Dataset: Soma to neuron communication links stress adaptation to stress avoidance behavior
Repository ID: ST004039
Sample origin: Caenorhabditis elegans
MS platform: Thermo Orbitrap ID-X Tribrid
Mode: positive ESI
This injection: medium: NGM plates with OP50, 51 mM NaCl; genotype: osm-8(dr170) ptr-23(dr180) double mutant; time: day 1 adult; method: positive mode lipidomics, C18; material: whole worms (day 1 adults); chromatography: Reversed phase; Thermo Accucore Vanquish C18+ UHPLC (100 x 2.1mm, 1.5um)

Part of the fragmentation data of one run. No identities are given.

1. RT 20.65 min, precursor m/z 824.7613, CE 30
443.3036:100 486.8832:97 554.9940:94 129.8437:83

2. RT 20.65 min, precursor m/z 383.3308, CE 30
383.3286:100 88.1118:33 371.4788:18 111.4556:15 76.7581:14 57.8306:14 81.3976:14 56.9674:13

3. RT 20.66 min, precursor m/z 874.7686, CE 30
589.5093:100 578.5104:86 121.1005:77 588.5040:67 767.2649:65 235.1757:65 577.5099:64 576.5087:64 95.0857:63 93.0693:62 258.1067:61 123.1164:60 103.9458:59

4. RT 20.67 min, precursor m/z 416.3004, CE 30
88.1121:100 102.1277:57 93.0148:19 162.1366:17

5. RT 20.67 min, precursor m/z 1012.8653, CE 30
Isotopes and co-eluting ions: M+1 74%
605.5856:100 310.3113:84 591.5746:38 147.1013:21 418.7005:19

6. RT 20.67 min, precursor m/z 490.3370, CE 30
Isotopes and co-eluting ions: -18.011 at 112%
88.1117:100 102.1279:33 378.6422:13 54.5136:13 213.4340:12 158.5195:12 119.4965:11

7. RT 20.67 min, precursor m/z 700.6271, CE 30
143.0161:100 218.9250:22 85.9645:21

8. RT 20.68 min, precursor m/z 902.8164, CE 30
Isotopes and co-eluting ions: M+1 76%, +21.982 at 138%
102.1277:100 256.1291:39 209.9394:32 184.0754:30

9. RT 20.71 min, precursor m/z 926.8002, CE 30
202.8134:100 108.5496:91 401.4794:90 315.1403:81

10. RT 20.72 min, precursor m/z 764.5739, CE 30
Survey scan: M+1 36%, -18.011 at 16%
102.1275:100 88.1122:7 563.9077:2 293.7386:2

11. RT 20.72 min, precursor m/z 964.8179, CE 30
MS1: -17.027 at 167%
803.1748:100 154.5570:85 186.2840:75

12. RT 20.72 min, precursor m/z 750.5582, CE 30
88.1119:100 133.6226:2 205.5787:2 356.8883:2 127.6885:2 190.5038:2

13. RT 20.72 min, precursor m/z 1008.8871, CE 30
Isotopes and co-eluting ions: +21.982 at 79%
379.5574:100 135.1296:81

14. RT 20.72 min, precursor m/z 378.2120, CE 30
88.1123:100 104.4309:51 69.3221:50 66.2363:47 135.7689:42

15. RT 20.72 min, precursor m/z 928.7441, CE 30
928.7429:100 523.2219:21 583.3796:21

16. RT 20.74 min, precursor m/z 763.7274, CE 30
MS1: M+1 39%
102.1275:100 88.1121:7 124.3248:5 556.0674:4

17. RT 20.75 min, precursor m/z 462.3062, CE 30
88.1120:100 102.1278:54 178.0392:16 323.0202:14

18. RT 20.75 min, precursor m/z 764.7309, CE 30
102.1275:100 88.1121:5 103.1308:2 570.0614:2 135.0747:2 153.8551:2

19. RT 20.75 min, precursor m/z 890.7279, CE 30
890.7245:100 102.1275:34 589.5199:21 842.0681:12

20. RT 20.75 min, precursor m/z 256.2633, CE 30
256.2631:100 212.1266:11 60.9820:10 171.8418:9

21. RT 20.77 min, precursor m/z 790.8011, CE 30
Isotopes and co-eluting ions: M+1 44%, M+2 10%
88.1119:100 184.0743:8 133.0866:6 89.0595:4 549.4904:3 102.1285:3 703.6866:3 188.8399:3 108.9607:3 382.1764:3

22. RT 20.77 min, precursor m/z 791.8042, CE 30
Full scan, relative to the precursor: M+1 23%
88.1119:100 549.4871:9 89.1152:6 102.0200:3 284.0076:3 184.0730:3 507.6958:3 752.4051:3

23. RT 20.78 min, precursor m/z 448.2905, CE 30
88.1120:100 102.1280:35 428.9679:13 59.0729:12

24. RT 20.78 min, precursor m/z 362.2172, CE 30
88.1119:100 214.2411:33 55.0294:30 234.9224:29

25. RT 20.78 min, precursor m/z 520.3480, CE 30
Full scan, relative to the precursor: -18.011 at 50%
88.1120:100 102.1278:54 74.0966:19 257.7893:18

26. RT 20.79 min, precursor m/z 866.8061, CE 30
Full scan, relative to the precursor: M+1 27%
102.1275:100 128.4653:9

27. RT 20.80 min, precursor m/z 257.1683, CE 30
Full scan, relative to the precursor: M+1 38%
257.1672:100 73.5034:10 82.7429:9 127.1656:9 96.5891:9 55.5764:9 219.6132:9 67.7192:8

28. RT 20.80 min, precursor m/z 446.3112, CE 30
88.1120:100 102.1274:40 121.4474:14 99.8374:13 86.9127:12

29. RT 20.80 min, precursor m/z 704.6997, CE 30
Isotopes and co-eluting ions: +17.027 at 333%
97.1011:100 88.1121:90 111.1169:81 89.0594:70 83.0856:69

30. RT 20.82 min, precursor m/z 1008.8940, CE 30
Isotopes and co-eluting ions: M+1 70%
110.2745:100 249.1704:93 118.8016:88 879.2544:84 162.3041:69

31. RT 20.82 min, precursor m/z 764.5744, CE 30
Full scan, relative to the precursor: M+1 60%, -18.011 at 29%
102.1275:100 88.1120:4 88.9725:3 262.8927:3 100.0424:3 361.0189:2 526.5125:2 423.4728:2

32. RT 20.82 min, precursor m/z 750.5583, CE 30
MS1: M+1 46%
88.1119:100 302.4910:7

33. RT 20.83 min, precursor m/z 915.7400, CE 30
915.7332:100 245.1607:16 102.1275:15 156.1475:14

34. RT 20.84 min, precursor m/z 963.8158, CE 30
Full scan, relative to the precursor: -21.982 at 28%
829.9435:100 210.3612:95 366.9868:95 167.4087:92 102.3059:89 128.8882:89

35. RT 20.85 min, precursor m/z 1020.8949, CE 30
717.5852:100 647.1999:75 304.6065:75 123.9416:72

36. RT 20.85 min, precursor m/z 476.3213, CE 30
88.1116:100 102.1279:85 161.9136:21 427.1817:20

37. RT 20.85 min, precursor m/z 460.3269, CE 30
88.1120:100 102.1275:90 159.0660:60 119.0856:58 383.3158:57

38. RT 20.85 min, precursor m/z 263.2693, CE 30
132.1380:100 146.1542:11 51.9990:8 141.9767:8

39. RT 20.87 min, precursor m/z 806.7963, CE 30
88.1119:100 102.1273:67 184.0742:55 521.4553:48 498.3422:44 666.1220:43 284.0275:41 339.4183:40

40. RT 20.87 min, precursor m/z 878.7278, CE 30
878.7285:100 299.2056:11 733.9248:11 484.5193:10 409.9280:10 693.8005:10

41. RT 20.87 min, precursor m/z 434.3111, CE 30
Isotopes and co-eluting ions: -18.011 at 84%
88.1116:100 329.0463:28 406.9344:23 123.8938:22

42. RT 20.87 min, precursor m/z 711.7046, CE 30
610.6272:100 139.6102:81 137.3143:78 127.4540:78

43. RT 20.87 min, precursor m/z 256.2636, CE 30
256.2632:100 194.0092:12 97.1924:11 52.6344:10

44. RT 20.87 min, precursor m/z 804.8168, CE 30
88.1119:100 184.0744:90 89.0594:87 442.6568:86 627.0274:79

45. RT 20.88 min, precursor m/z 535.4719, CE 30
535.4677:100 88.1117:78 102.1275:42 263.0489:39 217.0448:39 106.9259:38 95.0855:38

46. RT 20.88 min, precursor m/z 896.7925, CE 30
896.7803:100 95.0854:97 861.0505:82 184.0328:66 111.0447:64

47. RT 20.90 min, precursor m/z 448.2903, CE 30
88.1119:100 102.1279:38 358.7583:15 63.8864:13

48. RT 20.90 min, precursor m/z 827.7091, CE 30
827.7147:100 270.2553:33 375.6199:31 376.4672:29

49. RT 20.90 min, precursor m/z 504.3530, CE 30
88.1120:100 102.1279:79 87.0366:21 71.9556:19

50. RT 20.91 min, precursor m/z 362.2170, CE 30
88.1119:100 102.1276:73 111.1001:51 358.9140:49 289.8796:48 321.8319:44

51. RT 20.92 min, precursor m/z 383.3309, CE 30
383.3297:100 77.8807:25 101.8020:22 64.2282:21 55.6041:19 196.2108:19 88.3465:18 92.1627:18

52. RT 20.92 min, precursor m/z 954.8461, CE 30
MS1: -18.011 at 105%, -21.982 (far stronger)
106.8055:100 129.9754:90 176.2490:85

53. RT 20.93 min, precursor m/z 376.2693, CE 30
88.1122:100 145.5483:35 57.6111:31 102.6585:30

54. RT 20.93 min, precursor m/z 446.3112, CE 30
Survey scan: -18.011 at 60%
88.1120:100 102.1274:49 438.6402:18 291.2929:16 238.6145:16 107.7070:15 151.3013:15 60.4293:15

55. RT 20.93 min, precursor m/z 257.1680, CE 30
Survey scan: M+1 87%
257.1679:100 175.0911:16 54.1093:15 69.2499:13 147.8061:13 167.2547:11

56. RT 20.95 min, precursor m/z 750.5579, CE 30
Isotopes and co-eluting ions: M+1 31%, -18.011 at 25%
88.1119:100 407.8479:4 327.0100:4 144.7879:4 252.6649:3 216.7195:3

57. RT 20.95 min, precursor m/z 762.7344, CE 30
314.4437:100 212.5195:98 213.9994:97 82.1532:93 110.1691:88

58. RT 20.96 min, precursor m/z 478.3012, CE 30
88.1119:100 102.1273:3 363.4768:2 109.4196:1 424.7948:1

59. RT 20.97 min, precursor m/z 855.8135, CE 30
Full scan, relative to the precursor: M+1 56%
250.2520:100 220.4680:61 439.8347:60

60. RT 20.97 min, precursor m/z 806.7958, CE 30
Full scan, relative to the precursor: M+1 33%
88.1120:100 640.2386:17 679.7420:17 171.9850:17 128.9322:16 228.9611:15

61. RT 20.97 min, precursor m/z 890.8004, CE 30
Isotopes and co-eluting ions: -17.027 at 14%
111.0440:100 95.0492:80 591.5278:63 109.1009:46 93.0698:40 810.0895:39 293.0977:38 446.3503:35 267.8853:35 316.1708:33 478.7348:32

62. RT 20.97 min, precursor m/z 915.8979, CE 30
102.1274:100 103.1310:21 601.5106:6 619.5540:6 592.5318:5 618.5524:5 620.5609:5 615.5269:5 96.0893:5 591.5272:5 121.1012:4 135.1169:4 616.5279:4 614.5175:4

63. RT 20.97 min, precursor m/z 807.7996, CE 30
88.1120:100 563.5025:95 535.4720:89 215.2215:67 549.4892:62 648.4702:60 203.1523:58 694.6444:56 663.2188:55

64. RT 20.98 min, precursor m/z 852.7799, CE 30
592.5297:100 566.5121:97 95.0857:95 551.4938:87 565.5114:81 552.5003:77 567.5131:75 578.5161:58 97.1013:48 550.4910:44 591.5217:43 553.5004:42 329.3516:32 90.9300:29

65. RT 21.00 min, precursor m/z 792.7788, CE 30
102.1275:100 384.7496:16 115.0210:15 89.7862:14 86.7353:14 104.3116:13

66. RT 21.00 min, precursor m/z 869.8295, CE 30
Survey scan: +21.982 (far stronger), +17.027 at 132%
587.4996:100 95.0860:80 367.6520:69 614.1513:67

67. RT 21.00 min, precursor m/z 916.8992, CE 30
102.1279:100 617.5481:59 103.1308:45 618.5596:44 359.1578:32 322.1504:32 220.0832:31 109.1015:31 699.4165:29

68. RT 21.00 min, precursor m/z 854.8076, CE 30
250.2537:100 702.0148:59 317.8172:58 112.8475:54 226.2044:54 411.6741:54

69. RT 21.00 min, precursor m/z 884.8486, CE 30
95.0854:100 289.2512:64 97.1004:61 123.1165:61 172.9887:60 602.5151:59 235.2036:56

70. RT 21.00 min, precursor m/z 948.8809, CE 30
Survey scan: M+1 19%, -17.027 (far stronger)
102.1275:100 103.1312:17 184.5925:3 136.2434:3

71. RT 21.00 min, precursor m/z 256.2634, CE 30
256.2631:100 231.9926:12 151.9377:12 81.1173:11

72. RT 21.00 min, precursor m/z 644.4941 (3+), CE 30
177.1125:100 459.2803:75 656.8240:50 476.0576:45 665.6035:45

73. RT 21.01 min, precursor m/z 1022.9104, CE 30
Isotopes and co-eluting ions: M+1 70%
127.6332:100 453.1031:99 171.4811:98 206.5159:87

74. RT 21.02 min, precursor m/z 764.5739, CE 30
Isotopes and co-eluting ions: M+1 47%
102.1275:100 103.1313:18 96.9293:8 582.0811:6

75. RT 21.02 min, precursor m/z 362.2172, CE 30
88.1120:100 102.1280:57 165.1373:47 252.8658:45 328.7501:42 71.0492:41 253.7137:38

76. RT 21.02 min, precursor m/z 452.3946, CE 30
239.1492:100 89.0596:98 133.0860:61 88.1120:57 241.2896:38 437.1353:37

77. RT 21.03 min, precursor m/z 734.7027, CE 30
452.9856:100 155.4319:90 384.0937:83

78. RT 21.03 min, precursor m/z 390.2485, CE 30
149.0232:100 88.1122:24 167.0342:14 71.0854:13

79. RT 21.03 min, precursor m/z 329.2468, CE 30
102.1278:100 88.1120:23 104.8520:19 69.2081:19 74.5267:16 144.5666:16

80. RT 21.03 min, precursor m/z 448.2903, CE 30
88.1120:100 102.1274:42 326.8857:25 104.8512:22

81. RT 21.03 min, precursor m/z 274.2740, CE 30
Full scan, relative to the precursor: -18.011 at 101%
274.2739:100 150.9151:16 50.0570:15 100.1401:15 98.0104:15 154.8267:15

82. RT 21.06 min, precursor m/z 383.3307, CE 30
383.3316:100 105.9561:17 52.9143:16 113.9334:15

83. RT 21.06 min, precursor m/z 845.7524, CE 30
95.0857:100 109.1015:92 167.0741:65 461.4503:64 201.9140:58

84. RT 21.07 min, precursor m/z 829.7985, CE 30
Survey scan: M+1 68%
570.5458:100 523.4719:36 95.0855:13 571.5458:11 225.2211:11 570.6516:9 184.0737:9 103.9115:5 428.8400:5

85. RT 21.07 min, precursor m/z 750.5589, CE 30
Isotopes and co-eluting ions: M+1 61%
88.1119:100 201.8787:5 106.0884:4

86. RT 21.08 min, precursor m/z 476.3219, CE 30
88.1121:100 102.1281:75 390.1934:40 204.2451:35 292.1594:35

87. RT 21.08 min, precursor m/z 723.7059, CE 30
323.0269:100 190.5398:95 106.4325:91 291.1623:85 86.6885:82

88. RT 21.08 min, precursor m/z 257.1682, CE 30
257.1689:100 59.9403:12 175.0885:12 198.2388:12

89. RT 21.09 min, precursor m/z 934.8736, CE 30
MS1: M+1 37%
102.1275:100 103.1311:20 550.4541:8 253.9169:8 155.9289:8

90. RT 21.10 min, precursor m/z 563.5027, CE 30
563.5072:100 95.0856:43 109.1013:29 83.0855:25 88.1121:21 81.0695:21 123.1167:19 229.2462:18 190.1160:18 91.9897:16 217.0857:15 97.1014:15

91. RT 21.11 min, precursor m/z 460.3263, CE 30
159.0656:100 102.1275:85 383.3154:74 88.1119:70 119.0863:61 386.7468:33
